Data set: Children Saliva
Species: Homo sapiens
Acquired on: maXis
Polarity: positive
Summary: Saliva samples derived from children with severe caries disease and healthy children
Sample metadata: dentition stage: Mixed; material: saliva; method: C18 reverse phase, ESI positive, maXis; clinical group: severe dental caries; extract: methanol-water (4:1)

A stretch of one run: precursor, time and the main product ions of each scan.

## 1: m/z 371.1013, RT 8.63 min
81.0670 = 8
91.0548 = 13
97.1061 = 11
99.0807 = 8
99.1326 = 11
149.0544 = 8
177.1618 = 17
190.1621 = 10
191.1765 = 7
215.1814 = 10
267.0018 = 12
267.9930 = 8
268.9763 = 9
269.0027 = 12
273.1907 = 9
281.0518 = 7
283.2628 = 8
284.0289 = 8
285.0088 = 37
286.0096 = 22
287.0102 = 19
289.3022 = 9
299.0609 = 15
324.3301 = 10
325.3273 = 10
351.3618 = 13
354.4057 = 7
355.0720 = 100
355.2933 = 7
355.3242 = 8
356.0706 = 32
357.0709 = 11
368.3738 = 8
369.2957 = 10
369.4242 = 18
371.1026 = 28

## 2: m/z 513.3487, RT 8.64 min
120.9961 = 14
121.0090 = 12
123.1361 = 16
137.1524 = 11
147.1210 = 17
165.1626 = 19
178.0507 = 15
187.0547 = 15
197.0800 = 12
208.2206 = 18
225.2175 = 12
267.9693 = 16
283.1460 = 12
289.1010 = 84
290.1068 = 16
291.0808 = 16
343.1013 = 16
345.1584 = 19
346.1642 = 18
347.1416 = 15
348.2208 = 15
379.2547 = 18
401.2210 = 76
402.2213 = 21
402.2468 = 18
403.1973 = 15
420.3335 = 15
449.9779 = 11
455.3256 = 15
457.2894 = 70
458.2932 = 28
460.2649 = 13
474.3001 = 16
502.3928 = 22
511.3934 = 14
513.3453 = 100

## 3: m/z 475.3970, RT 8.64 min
98.1043 = 12
109.1001 = 11
118.9790 = 11
121.0156 = 11
122.9897 = 14
166.1726 = 16
171.0166 = 18
179.0006 = 13
191.1867 = 17
194.9939 = 21
196.9740 = 16
210.9909 = 15
211.1681 = 11
213.0049 = 22
219.1386 = 13
229.0012 = 11
239.1076 = 14
240.1092 = 11
247.0127 = 17
249.0782 = 13
251.0462 = 21
294.2498 = 12
371.2852 = 14
392.2955 = 15
396.3847 = 12
407.3126 = 18
419.2324 = 14
433.2971 = 62
434.2899 = 19
435.2997 = 34
455.3845 = 17
458.3846 = 12
459.3972 = 19
473.3006 = 31
473.3687 = 11
475.3973 = 100

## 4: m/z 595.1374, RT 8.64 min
149.0436 = 5
195.1695 = 6
207.0337 = 19
209.0132 = 6
223.0642 = 40
225.0430 = 31
239.0942 = 6
248.9862 = 8
251.9759 = 6
259.0068 = 6
265.0124 = 7
266.0207 = 6
266.9950 = 40
267.9975 = 6
268.9926 = 7
281.0479 = 57
282.0504 = 13
283.0516 = 8
285.0117 = 16
297.0807 = 62
298.0846 = 17
299.0583 = 71
300.0638 = 17
301.0603 = 13
311.3173 = 8
355.0689 = 100
356.0695 = 40
357.0714 = 11
358.0782 = 10
371.0999 = 23
373.1036 = 6
416.0087 = 6
548.6334 = 5
592.3857 = 6
593.4688 = 8
593.5935 = 6

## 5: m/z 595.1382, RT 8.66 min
207.0308 = 12
208.0346 = 10
223.0643 = 76
224.0624 = 13
225.0467 = 10
226.0444 = 9
239.1013 = 7
248.9877 = 12
265.0173 = 23
266.9993 = 21
267.9948 = 7
279.0753 = 7
281.0500 = 61
283.0345 = 15
283.0943 = 7
285.0140 = 13
291.1879 = 7
297.0836 = 85
298.0886 = 14
299.0593 = 80
300.0635 = 29
301.0587 = 24
309.3223 = 7
310.3157 = 12
322.0802 = 9
327.0732 = 7
355.0699 = 100
356.0662 = 30
357.0709 = 34
371.1006 = 14
372.0956 = 8
374.0923 = 8
403.9898 = 8
515.3290 = 7
547.4058 = 13
593.5974 = 13

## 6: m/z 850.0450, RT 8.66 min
131.1000 = 7
164.9638 = 5
175.1413 = 5
227.9276 = 13
228.9146 = 5
240.9477 = 6
241.0015 = 5
285.9493 = 5
297.3341 = 6
299.9296 = 6
302.9643 = 8
383.3361 = 6
385.3028 = 5
431.9479 = 8
447.1109 = 5
451.9602 = 5
452.9357 = 6
507.2369 = 5
551.5019 = 6
552.5061 = 5
554.5172 = 7
563.4749 = 6
591.4891 = 19
635.9705 = 6
675.9875 = 7
677.9855 = 5
805.5718 = 8
808.0027 = 100
809.0093 = 13
846.7173 = 8
846.9409 = 5
847.5703 = 7
847.6462 = 7
847.9061 = 5
847.9518 = 9
850.0474 = 42

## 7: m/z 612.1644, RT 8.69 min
123.0369 = 23
135.0621 = 56
151.0801 = 30
155.1834 = 21
183.1657 = 24
207.0331 = 35
213.0081 = 29
223.0652 = 58
224.0617 = 28
225.0501 = 21
248.9885 = 28
263.2668 = 28
267.0003 = 31
285.0125 = 28
297.0838 = 26
298.0879 = 32
299.0677 = 65
303.1379 = 22
319.2325 = 23
323.1021 = 27
355.0683 = 100
371.0998 = 52
372.0950 = 26
397.1557 = 21
433.2789 = 21
441.2646 = 22
447.4508 = 22
500.2688 = 21
545.3825 = 24
547.3768 = 31
549.2336 = 25
591.4801 = 27
592.4828 = 23
595.1567 = 26
595.4908 = 23
609.4326 = 34

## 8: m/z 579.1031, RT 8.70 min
101.0727 = 13
113.1312 = 10
147.0616 = 39
149.0436 = 27
151.0499 = 10
155.0009 = 13
167.0499 = 10
235.2021 = 10
238.9622 = 14
239.0028 = 12
240.9827 = 11
268.0229 = 11
277.2218 = 18
283.0592 = 12
299.0541 = 10
325.0819 = 23
359.0298 = 22
418.9881 = 17
437.4191 = 12
475.0023 = 46
476.0046 = 15
477.0057 = 13
503.4671 = 14
509.3021 = 22
539.3170 = 11
545.3991 = 10
558.4678 = 17
563.0774 = 100
564.0710 = 45
565.0782 = 31
576.4358 = 16
576.5541 = 25
576.5913 = 18
577.4435 = 11
577.4779 = 12
579.1080 = 33

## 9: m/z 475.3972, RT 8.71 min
121.0155 = 21
122.0227 = 15
139.0078 = 16
142.1394 = 15
151.1525 = 11
153.0070 = 10
171.0192 = 10
179.9970 = 11
217.1589 = 10
217.1912 = 9
223.0996 = 14
227.0125 = 9
233.2358 = 10
237.1347 = 9
249.0737 = 9
251.0392 = 9
307.1276 = 13
311.2567 = 10
318.3307 = 15
346.1750 = 9
347.2943 = 9
361.1788 = 11
363.1676 = 16
365.1673 = 8
371.3659 = 9
408.3113 = 12
415.3957 = 8
427.2367 = 9
429.3531 = 9
433.2825 = 9
435.3859 = 11
458.3974 = 8
470.4182 = 10
473.3551 = 14
473.3990 = 12
475.4019 = 100

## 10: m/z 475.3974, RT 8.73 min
84.0415 = 15
85.1017 = 21
121.0119 = 48
122.0281 = 17
137.0105 = 35
150.0558 = 21
152.9985 = 20
156.0128 = 19
171.0113 = 16
173.0206 = 21
194.1962 = 15
217.1596 = 10
223.1118 = 14
224.1122 = 4
229.0045 = 12
239.1122 = 28
241.1058 = 20
251.0473 = 10
252.0508 = 9
253.8531 = 5
293.2406 = 20
307.1069 = 15
353.2799 = 14
361.1948 = 19
373.2725 = 14
391.4049 = 15
411.1507 = 14
420.2246 = 14
433.3016 = 23
434.2940 = 10
441.3978 = 18
442.2819 = 13
457.4034 = 19
458.4801 = 10
473.3668 = 54
475.3952 = 100

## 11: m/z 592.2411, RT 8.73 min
113.0725 = 20
123.1177 = 20
182.1280 = 12
207.1346 = 19
231.1115 = 15
238.9718 = 19
257.2093 = 19
272.2003 = 16
287.0976 = 16
292.2903 = 12
293.0688 = 15
308.9991 = 15
310.3062 = 44
311.3168 = 11
321.1408 = 13
324.2804 = 17
355.0841 = 11
358.1515 = 13
359.0301 = 13
362.9269 = 11
367.1837 = 12
409.1745 = 13
433.1654 = 14
433.2986 = 15
437.3173 = 13
487.5644 = 12
497.1437 = 22
506.1046 = 13
511.2928 = 15
517.4692 = 14
531.3925 = 13
551.2150 = 100
552.2308 = 25
553.2217 = 59
589.5612 = 39
590.5753 = 19

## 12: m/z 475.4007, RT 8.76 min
99.0852 = 14
121.0124 = 12
123.1200 = 18
125.0696 = 14
153.0049 = 15
171.0108 = 12
172.1115 = 15
172.1303 = 11
193.1921 = 18
238.1679 = 11
239.1120 = 18
251.0489 = 32
252.0361 = 10
272.1215 = 12
279.2662 = 12
294.2400 = 10
307.1057 = 91
308.1143 = 35
363.1659 = 81
363.1993 = 13
364.1794 = 17
387.3575 = 13
390.2970 = 13
407.2952 = 11
413.3612 = 12
417.4097 = 13
419.2234 = 38
420.2332 = 11
433.2971 = 20
458.4354 = 11
460.2579 = 12
472.3687 = 18
473.2938 = 20
473.3523 = 19
473.4024 = 21
475.3967 = 100

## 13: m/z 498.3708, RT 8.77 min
159.0207 = 40
215.0833 = 100
216.0870 = 8
256.1086 = 4
271.1450 = 56
272.1482 = 6
439.3333 = 55
440.3348 = 15

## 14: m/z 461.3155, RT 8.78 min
120.9960 = 4
138.0925 = 4
140.1479 = 4
156.1351 = 5
179.2055 = 8
180.0076 = 4
219.8305 = 2
223.0677 = 3
225.2655 = 4
238.9636 = 2
277.1792 = 1
281.0519 = 6
281.2163 = 4
293.1246 = 10
294.9571 = 1
297.0937 = 2
299.0623 = 4
305.2742 = 6
316.2310 = 3
358.9973 = 3
360.3320 = 3
370.1357 = 3
371.0803 = 3
373.3019 = 2
383.3698 = 3
386.3514 = 2
401.4100 = 3
406.3660 = 3
419.3515 = 2
445.3967 = 4
451.8168 = 5
458.3730 = 5
459.2844 = 2
459.3352 = 4
459.4218 = 9
461.3168 = 100

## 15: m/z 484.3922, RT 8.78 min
95.0843 = 19
109.0998 = 13
123.0861 = 15
129.0896 = 19
157.1205 = 13
159.0216 = 50
175.2270 = 13
177.1258 = 15
181.0517 = 16
215.0863 = 100
226.1871 = 14
271.1476 = 48
272.1349 = 9
290.1653 = 9
312.1756 = 13
334.2213 = 18
335.3299 = 14
343.1484 = 11
371.2887 = 10
372.2870 = 13
423.3400 = 11
423.3981 = 14
425.3402 = 12
439.3344 = 36
440.3312 = 51
441.3406 = 19
444.3908 = 13
447.4489 = 18
449.4762 = 18
452.4099 = 8
465.4012 = 13
467.4108 = 7
467.4520 = 11
481.3376 = 10
482.3917 = 25
484.3877 = 54

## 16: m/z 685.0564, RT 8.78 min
93.0676 = 17
135.0649 = 24
147.0654 = 31
149.0634 = 15
153.1390 = 21
154.1422 = 27
156.0717 = 16
194.0510 = 15
201.0053 = 15
209.0811 = 46
214.1419 = 18
229.0868 = 15
231.1573 = 17
281.0506 = 15
500.1325 = 17
518.9396 = 49
520.9329 = 36
534.9755 = 100
535.9651 = 48
536.9716 = 29
537.9631 = 18
552.9791 = 15
597.0019 = 59
597.9831 = 31
598.9958 = 40
599.9686 = 17
623.3839 = 24
669.5717 = 15
681.4614 = 16
682.4319 = 21
682.7043 = 14
683.3593 = 17
683.4569 = 21
683.5051 = 15
683.5449 = 15
685.0571 = 96

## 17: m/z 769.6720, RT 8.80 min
164.9836 = 11
165.9819 = 4
166.9810 = 3
179.0007 = 26
180.0057 = 4
180.9796 = 8
194.9951 = 13
195.9962 = 3
196.9728 = 3
197.0101 = 9
198.0123 = 2
205.0152 = 2
210.9889 = 6
213.0070 = 10
214.0054 = 2
214.9818 = 3
229.0009 = 9
230.9957 = 3
247.0118 = 1
249.0776 = 3
250.0820 = 2
263.0957 = 2
267.0887 = 4
281.1052 = 4
282.1018 = 3
299.0793 = 1
417.2674 = 3
431.2845 = 2
434.3040 = 1
435.2781 = 7
449.2932 = 2
603.4892 = 3
604.4880 = 3
606.5083 = 2
768.1634 = 2
769.6713 = 100

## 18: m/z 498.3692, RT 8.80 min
83.0979 = 13
99.0822 = 12
115.0196 = 12
122.0133 = 12
137.0113 = 12
151.1454 = 9
153.0004 = 11
159.0214 = 59
160.0270 = 8
166.1679 = 10
179.1784 = 8
191.1367 = 11
207.2024 = 8
215.0823 = 100
216.0873 = 12
247.1307 = 8
256.1075 = 9
264.2761 = 8
267.2676 = 8
271.1457 = 76
272.1523 = 16
276.7466 = 9
308.9916 = 8
371.1490 = 11
373.2746 = 10
383.2520 = 10
425.1603 = 10
427.2076 = 8
439.3271 = 68
440.3330 = 41
457.3682 = 12
459.4168 = 8
461.4606 = 8
475.3990 = 43
476.3924 = 11
477.4048 = 11

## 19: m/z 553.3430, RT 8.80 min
99.1184 = 7
101.0728 = 9
114.0900 = 12
137.1348 = 7
183.1756 = 15
225.2230 = 6
245.9444 = 8
257.1506 = 6
257.2072 = 32
280.1187 = 8
282.2671 = 8
296.2556 = 9
299.2186 = 9
309.2195 = 7
309.2368 = 8
310.3084 = 6
337.1018 = 9
355.2827 = 22
363.1713 = 7
363.3565 = 7
433.3610 = 6
441.2215 = 21
497.2793 = 100
498.2793 = 25
499.2875 = 9
512.9606 = 6
513.4253 = 6
527.9913 = 10
537.4495 = 37
538.3039 = 9
538.4479 = 15
550.6234 = 65
551.3836 = 10
551.5088 = 9
551.6273 = 52
553.3482 = 11

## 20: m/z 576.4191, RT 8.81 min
101.0710 = 25
102.9831 = 15
129.0591 = 17
139.1517 = 15
174.9913 = 20
175.0509 = 21
240.0021 = 18
251.0488 = 74
255.0023 = 17
255.9758 = 17
256.9591 = 14
296.3004 = 16
307.1053 = 61
310.0622 = 16
341.0165 = 14
355.0712 = 25
363.1175 = 21
363.1677 = 97
364.1911 = 17
406.1528 = 18
410.1797 = 15
419.0875 = 15
419.2372 = 73
420.2536 = 14
421.3338 = 17
457.3516 = 18
475.2949 = 59
475.4522 = 24
501.4406 = 17
502.4637 = 15
520.3029 = 24
520.3494 = 100
521.3531 = 30
522.3552 = 35
573.5647 = 19
574.5575 = 18

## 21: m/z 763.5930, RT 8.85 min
101.0691 = 5
164.9858 = 10
178.9997 = 20
194.9965 = 19
197.0164 = 6
213.0041 = 5
214.9842 = 5
224.9896 = 6
229.0009 = 7
238.9684 = 6
239.0031 = 18
240.0028 = 6
240.9911 = 10
249.0790 = 7
267.0912 = 6
281.1071 = 13
323.0967 = 4
411.1830 = 5
433.2981 = 61
434.2983 = 16
435.2988 = 13
509.2975 = 4
510.2972 = 6
511.2913 = 6
577.3615 = 5
601.4867 = 100
602.4850 = 61
603.4890 = 22
677.4896 = 6
678.4807 = 7
745.5780 = 27
746.5927 = 12
747.5829 = 17
748.5579 = 4

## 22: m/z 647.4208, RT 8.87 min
97.0992 = 6
121.0138 = 4
153.1669 = 4
165.1143 = 6
181.9943 = 4
214.9836 = 5
218.1174 = 4
225.2518 = 4
289.0960 = 9
290.0962 = 5
291.0737 = 9
347.1421 = 6
359.0399 = 5
367.1070 = 6
368.1155 = 4
372.1411 = 5
379.3031 = 4
382.3048 = 4
423.1741 = 7
450.3032 = 5
479.2328 = 15
493.5368 = 4
508.3706 = 4
559.1968 = 4
591.3492 = 6
593.3722 = 4
603.4799 = 8
604.4755 = 10
604.5518 = 6
612.4498 = 4
644.6002 = 5
645.2522 = 4
645.3567 = 5
645.5634 = 7
645.6227 = 7
647.4218 = 100

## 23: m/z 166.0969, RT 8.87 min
84.0434 = 74
124.0882 = 100
125.0745 = 88
129.0033 = 11
148.0887 = 47
149.0752 = 73

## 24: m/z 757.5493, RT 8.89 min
135.0860 = 6
236.9875 = 8
238.9673 = 15
239.0029 = 100
240.0014 = 25
252.9820 = 34
254.9643 = 15
254.9980 = 38
256.9808 = 11
257.0116 = 7
257.9796 = 7
268.9774 = 8
270.9906 = 24
323.0971 = 30
327.0835 = 7
339.0911 = 6
341.1023 = 7
364.1279 = 7
407.1930 = 14
423.1933 = 10
425.2090 = 16
426.1962 = 9
448.2202 = 10
491.2843 = 10
492.3112 = 7
509.2969 = 28
510.2969 = 17
511.2917 = 7
593.3868 = 8
659.4805 = 7
660.4865 = 7
674.4581 = 7
677.4844 = 23
678.4858 = 26
741.5109 = 6
757.5458 = 55

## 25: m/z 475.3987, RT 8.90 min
85.1031 = 41
101.0708 = 31
119.0831 = 24
121.0101 = 56
137.0109 = 48
153.0085 = 23
153.1507 = 25
171.0167 = 25
181.1946 = 30
217.1583 = 30
219.2042 = 23
235.1292 = 19
237.2196 = 26
247.1241 = 18
247.1750 = 20
251.0486 = 24
252.0463 = 18
270.9921 = 33
278.1159 = 31
278.2382 = 32
403.3358 = 29
409.2021 = 18
419.2334 = 19
420.2583 = 25
431.2686 = 27
433.2947 = 18
434.3055 = 19
435.2816 = 24
455.3792 = 34
457.3926 = 28
471.9706 = 6
472.3641 = 9
473.3286 = 6
475.4001 = 100

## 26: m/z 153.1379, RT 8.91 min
112.0686 = 6
153.1395 = 100

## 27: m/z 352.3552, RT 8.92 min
111.1161 = 8
178.1642 = 10
185.0852 = 23
239.1548 = 4
298.2977 = 8
312.3601 = 22
333.2735 = 4
335.2956 = 15
350.3417 = 11
352.3562 = 100

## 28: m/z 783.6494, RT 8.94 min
83.0925 = 16
110.1047 = 17
179.0010 = 100
180.0064 = 18
180.9967 = 24
194.9933 = 74
195.9934 = 21
197.0100 = 21
198.0133 = 18
199.9880 = 22
210.9871 = 46
213.0073 = 16
214.9876 = 18
224.9890 = 23
229.0011 = 77
239.0040 = 21
251.0555 = 16
263.1004 = 22
264.0989 = 23
270.9797 = 17
297.1093 = 20
299.0161 = 19
299.0645 = 16
341.1062 = 16
356.0770 = 19
529.3568 = 19
533.3837 = 81
534.3870 = 49
602.4861 = 16
694.9700 = 16
698.5596 = 16
746.5971 = 32
767.6550 = 16
769.6274 = 19
781.6266 = 36
783.6535 = 94

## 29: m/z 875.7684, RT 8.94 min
124.1184 = 5
153.0865 = 5
160.1224 = 5
167.1466 = 7
175.1502 = 5
231.0222 = 5
239.2328 = 5
251.2349 = 12
268.9756 = 7
269.2194 = 5
279.0872 = 6
281.0533 = 11
285.0482 = 5
287.0401 = 5
312.9515 = 5
313.2731 = 5
387.4051 = 5
573.9625 = 5
577.5278 = 6
578.5323 = 5
579.5344 = 40
580.5347 = 23
591.4948 = 100
592.4103 = 6
592.5074 = 33
593.4972 = 8
617.5140 = 7
618.5362 = 6
619.5285 = 23
620.5245 = 12
749.6628 = 6
871.7185 = 6
871.8745 = 10
872.8774 = 5
873.5996 = 7
873.9006 = 6

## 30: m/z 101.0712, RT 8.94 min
100.1123 = 10
100.9503 = 8
101.0707 = 100
101.1265 = 3

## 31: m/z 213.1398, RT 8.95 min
111.0156 = 40
127.0518 = 37
129.0509 = 32
156.0434 = 31
173.0924 = 17
179.1036 = 28
195.1346 = 10
199.1122 = 25
213.1429 = 100

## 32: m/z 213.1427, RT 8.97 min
85.0634 = 15
97.1048 = 10
111.1199 = 14
145.0380 = 23
177.0820 = 12
195.1308 = 24
196.2018 = 3
200.9941 = 6
202.0153 = 8
213.1400 = 100

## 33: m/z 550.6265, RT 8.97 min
99.1197 = 48
165.0897 = 57
182.0455 = 40
189.1594 = 37
205.1978 = 100
233.2185 = 85
239.2361 = 50
257.3025 = 49
280.2557 = 89
282.2815 = 49
297.2140 = 64
299.3391 = 53
312.3265 = 46
313.1801 = 80
320.3398 = 49
333.2485 = 52
337.2743 = 32
345.2125 = 52
374.9440 = 51
386.2017 = 36
419.9153 = 84
435.3673 = 33
467.3085 = 45
475.0653 = 34
493.2220 = 65
507.4457 = 32
509.3197 = 36
527.9957 = 77
532.4577 = 54
537.5032 = 69
542.5279 = 17
547.3442 = 45
547.4681 = 79
548.4719 = 52
548.5041 = 68

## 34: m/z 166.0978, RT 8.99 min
124.0819 = 34
125.0774 = 17
126.0154 = 13
149.0844 = 18
166.1002 = 100

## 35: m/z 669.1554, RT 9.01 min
83.0620 = 4
136.0700 = 6
138.1017 = 4
139.0877 = 4
140.0840 = 4
141.1640 = 4
147.0644 = 6
223.0636 = 23
224.0603 = 11
226.0402 = 4
266.9972 = 18
267.9956 = 6
269.0082 = 8
281.0506 = 28
282.0596 = 5
285.0103 = 13
287.0071 = 7
297.0816 = 24
299.0633 = 28
300.0700 = 8
301.0807 = 6
339.2108 = 5
355.0677 = 100
356.0733 = 27
357.0661 = 22
358.0687 = 5
359.0305 = 8
371.1023 = 96
372.1032 = 19
373.0959 = 14
375.0724 = 6
429.0911 = 21
430.0800 = 7
531.3960 = 5
643.5776 = 9
644.5864 = 9

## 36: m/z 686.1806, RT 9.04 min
149.0497 = 11
185.1138 = 9
223.0631 = 78
224.0622 = 15
225.0417 = 57
265.0162 = 11
267.0030 = 35
267.9973 = 17
268.9853 = 9
269.9906 = 11
281.0084 = 9
281.0510 = 84
282.0248 = 10
282.0504 = 21
283.0677 = 9
285.0089 = 38
287.0058 = 10
297.0808 = 30
299.0603 = 74
300.0606 = 9
339.0420 = 10
355.0732 = 100
356.0713 = 44
357.0716 = 23
359.0225 = 14
361.0364 = 9
371.1043 = 77
372.1019 = 61
373.0991 = 20
374.0933 = 12
402.9836 = 9
429.0811 = 32
445.1283 = 14
447.0991 = 12
684.4451 = 13
686.1783 = 54

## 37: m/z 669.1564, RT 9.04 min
147.0621 = 7
183.1415 = 4
223.0643 = 15
224.0607 = 9
225.0429 = 16
239.0949 = 7
249.9871 = 8
250.9871 = 5
266.9973 = 23
281.0519 = 32
281.7023 = 5
283.0453 = 11
285.0090 = 7
286.0076 = 14
297.0776 = 12
298.0801 = 6
299.0648 = 18
300.0611 = 7
341.0167 = 14
342.0244 = 7
355.0714 = 100
356.0698 = 34
357.0710 = 10
359.0330 = 9
360.0226 = 6
361.0248 = 6
371.1011 = 87
372.1057 = 22
373.0951 = 14
373.2957 = 4
374.0796 = 6
429.0912 = 28
430.0960 = 11
431.0863 = 13
643.5831 = 6
644.5950 = 10

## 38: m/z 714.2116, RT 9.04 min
117.0911 = 21
118.0926 = 18
173.1511 = 17
191.0027 = 20
193.1544 = 24
207.0432 = 26
209.0175 = 43
223.0598 = 27
231.1958 = 41
237.1533 = 18
250.9771 = 18
255.1175 = 21
265.1342 = 16
271.2239 = 23
281.0492 = 36
342.0105 = 19
355.0630 = 26
356.0692 = 33
360.0245 = 24
369.3387 = 16
371.0998 = 56
402.9851 = 18
417.1893 = 16
429.0891 = 35
461.3431 = 30
462.3298 = 20
601.4362 = 22
694.4177 = 16
697.0591 = 18
698.3699 = 19
698.4966 = 16
710.7426 = 40
711.5884 = 25
711.6870 = 17
711.7548 = 34
714.2121 = 100

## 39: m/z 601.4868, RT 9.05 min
101.0695 = 1
162.9663 = 1
164.9846 = 8
165.9855 = 1
166.9844 = 1
179.0010 = 17
180.0021 = 3
180.9804 = 3
181.9792 = 1
194.9960 = 7
195.9955 = 2
196.9762 = 3
197.0125 = 4
198.9917 = 2
206.0117 = 1
210.9910 = 3
212.9676 = 1
213.0056 = 5
214.0100 = 1
214.9873 = 5
229.0034 = 5
236.0210 = 1
247.0062 = 1
249.0787 = 3
263.0908 = 2
264.0925 = 1
267.0851 = 3
281.0623 = 1
281.1039 = 3
282.1048 = 2
283.0898 = 2
299.0770 = 1
349.2186 = 1
435.2699 = 1
531.4151 = 1
601.4865 = 100

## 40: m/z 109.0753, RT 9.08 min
80.9370 = 4
98.9448 = 16
109.0749 = 100
